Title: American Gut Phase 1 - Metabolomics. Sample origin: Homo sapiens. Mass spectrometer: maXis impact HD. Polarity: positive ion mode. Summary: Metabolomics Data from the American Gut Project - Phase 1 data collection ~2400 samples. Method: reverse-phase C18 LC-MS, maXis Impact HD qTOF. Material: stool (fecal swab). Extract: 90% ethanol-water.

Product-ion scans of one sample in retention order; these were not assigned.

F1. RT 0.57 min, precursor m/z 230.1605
+++ > 30 %: m/z 230.158
++ 10–30 %: m/z 88.087 102.969 113.080 157.031 224.919
+ ≤ 10 %: m/z 97.073 129.056 136.072 167.054 183.082 184.999 198.104 198.137 205.967 226.102

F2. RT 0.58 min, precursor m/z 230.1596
+++ > 30 %: m/z 230.160
++ 10–30 %: m/z 208.054 212.147
+ ≤ 10 %: m/z 86.097 98.972 113.080 121.069 132.099 151.095 170.069 173.080 182.102 183.100 185.100 198.142 203.967 211.107 212.048 212.083 217.031

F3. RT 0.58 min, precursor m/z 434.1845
+++ > 30 %: m/z 434.189
+ ≤ 10 %: m/z 99.042 110.097 133.101 143.031 169.095 201.016 231.035 232.116 233.009 247.156 249.263 254.099 298.131 315.715 343.807 350.213 373.114 374.160 392.167 429.115 431.179

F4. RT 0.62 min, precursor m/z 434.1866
+++ > 30 %: m/z 434.183
++ 10–30 %: m/z 169.100 392.181
+ ≤ 10 %: m/z 127.091 191.088 207.063 215.093 232.970 238.001 243.101 245.066 247.072 254.097 267.172 323.144 344.042 355.211 374.162 406.184 408.391 416.181 432.050

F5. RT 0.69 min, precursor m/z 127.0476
+++ > 30 %: m/z 127.048
++ 10–30 %: m/z 84.957 110.023
+ ≤ 10 %: m/z 109.065

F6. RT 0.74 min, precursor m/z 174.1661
+++ > 30 %: m/z 86.094 156.132 174.163
++ 10–30 %: m/z 88.013 100.071 122.012 137.960 146.028 150.016 157.145

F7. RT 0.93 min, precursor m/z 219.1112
+++ > 30 %: m/z 217.104
++ 10–30 %: m/z 81.029 90.055 91.051 135.044 142.085 149.017 156.106 165.053 166.080 174.015 176.935 184.098 192.000 202.101
+ ≤ 10 %: m/z 119.958 125.051 174.106 182.133 205.108 207.056

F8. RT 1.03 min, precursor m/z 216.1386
+++ > 30 %: m/z 86.096 118.045 130.108 170.050

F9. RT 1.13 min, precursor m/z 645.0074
+++ > 30 %: m/z 243.134 322.941 389.894 483.108 509.495 554.940 594.820 622.025 641.525
++ 10–30 %: m/z 227.021 312.960 415.113 416.976 468.878 582.204 601.992

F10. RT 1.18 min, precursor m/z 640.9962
+++ > 30 %: m/z 177.974 212.911 247.927 251.862 290.919 294.976 305.033 357.004 367.290 378.224 382.068 394.954 407.972 463.919 496.166 509.778 512.051 532.186 622.020 641.002

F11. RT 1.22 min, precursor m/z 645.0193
+++ > 30 %: m/z 254.018 383.001 403.406 524.938 544.889 545.340 585.724 642.002 645.021
++ 10–30 %: m/z 190.892 323.182 341.011 383.201 415.970 435.927 551.199 582.023 608.725 636.108 642.110

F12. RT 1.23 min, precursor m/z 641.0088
+++ > 30 %: m/z 312.848 531.569 602.016 625.898 641.001
++ 10–30 %: m/z 277.004 285.083 313.200 352.946 407.010 408.392 443.825 447.113 460.116 469.987 475.964 496.985 509.947 544.078 569.032 580.847 638.190

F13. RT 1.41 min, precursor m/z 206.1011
+++ > 30 %: m/z 188.069
++ 10–30 %: m/z 146.058 189.072
+ ≤ 10 %: m/z 118.064 143.072 144.042 144.082 145.064 159.092 170.058 206.099

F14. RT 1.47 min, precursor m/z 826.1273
+++ > 30 %: m/z 622.030
++ 10–30 %: m/z 188.069 205.097 285.017 289.941 361.264 411.999 540.009 540.041 644.008
+ ≤ 10 %: m/z 146.054 159.091 201.076 203.069 250.970 268.926 313.098 385.860 433.109 455.985 641.402 758.463

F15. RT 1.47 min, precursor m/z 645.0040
+++ > 30 %: m/z 204.970 393.072 393.973 430.055 450.034 481.056 526.853 541.824 554.118 602.000 603.037 613.209 615.252 625.005 630.960 641.987 642.223

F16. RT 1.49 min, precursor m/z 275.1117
+++ > 30 %: m/z 99.041 128.067 130.084 165.984 168.082 184.934 193.071 196.029 198.078 198.927 214.917 216.043 221.958 222.872 228.967 231.082 234.952 245.964 251.975 266.936
++ 10–30 %: m/z 178.918 234.063

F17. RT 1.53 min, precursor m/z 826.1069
+++ > 30 %: m/z 622.034
++ 10–30 %: m/z 188.069 201.062 205.091 206.109 224.981 253.056 290.852 311.947 527.702 603.192 623.027 713.172
+ ≤ 10 %: m/z 252.920 301.914 362.969 449.508 466.271 469.018 539.144 577.093 621.923

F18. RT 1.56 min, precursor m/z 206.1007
+++ > 30 %: m/z 146.059 188.069
++ 10–30 %: m/z 118.063 189.073
+ ≤ 10 %: m/z 115.035 117.061 132.080 142.066 143.069 144.077

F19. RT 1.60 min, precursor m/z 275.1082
+++ > 30 %: m/z 275.109
++ 10–30 %: m/z 212.916
+ ≤ 10 %: m/z 124.991 151.008 157.100 172.019 176.972 226.995 228.977 231.082 231.891 252.969 259.160 271.894

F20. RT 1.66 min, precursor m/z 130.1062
+++ > 30 %: m/z 130.107
++ 10–30 %: m/z 120.012
+ ≤ 10 %: m/z 88.086 88.954 99.935 101.058 125.003

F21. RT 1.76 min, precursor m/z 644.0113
+++ > 30 %: m/z 644.012
++ 10–30 %: m/z 602.025 641.007 641.508
+ ≤ 10 %: m/z 209.037 234.905 256.944 260.059 262.876 356.209 390.828 402.040 415.929 424.055 483.102 519.021 543.616 550.007 561.999 639.973 640.768 642.013

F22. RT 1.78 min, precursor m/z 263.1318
+++ > 30 %: m/z 261.129
++ 10–30 %: m/z 263.134

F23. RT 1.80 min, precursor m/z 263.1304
+++ > 30 %: m/z 261.128
++ 10–30 %: m/z 263.131

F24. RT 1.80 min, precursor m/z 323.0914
+++ > 30 %: m/z 233.072 277.093
++ 10–30 %: m/z 141.974 145.017 163.025 168.069 207.054 231.016 231.059 251.082
+ ≤ 10 %: m/z 107.045 125.991 143.006 159.046 164.030 183.081 194.071 242.098 272.050 274.017 276.120 299.900

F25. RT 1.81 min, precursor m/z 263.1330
+++ > 30 %: m/z 261.129 263.134

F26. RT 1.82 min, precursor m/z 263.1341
+++ > 30 %: m/z 261.129
++ 10–30 %: m/z 263.135
+ ≤ 10 %: m/z 261.074

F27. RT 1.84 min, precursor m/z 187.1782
+++ > 30 %: m/z 187.179
++ 10–30 %: m/z 86.095 145.928 163.941 170.150
+ ≤ 10 %: m/z 118.943 128.091 145.128 153.953 156.065 164.911 164.941 174.052

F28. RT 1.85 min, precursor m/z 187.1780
+++ > 30 %: m/z 86.096 187.180
++ 10–30 %: m/z 170.155
+ ≤ 10 %: m/z 97.027 128.961 145.928 146.055 148.048 159.969 168.991 185.033

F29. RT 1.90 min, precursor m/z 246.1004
+++ > 30 %: m/z 96.018 119.003 124.085 143.971 159.948 168.139 184.917 199.927 212.154 223.058 230.036 240.986 246.104

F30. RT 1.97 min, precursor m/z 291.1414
+++ > 30 %: m/z 291.140
++ 10–30 %: m/z 272.148
+ ≤ 10 %: m/z 119.051 120.080 145.103 158.926 188.058 197.039 217.066 232.038 238.916 246.132 255.792 259.117 266.050 266.845
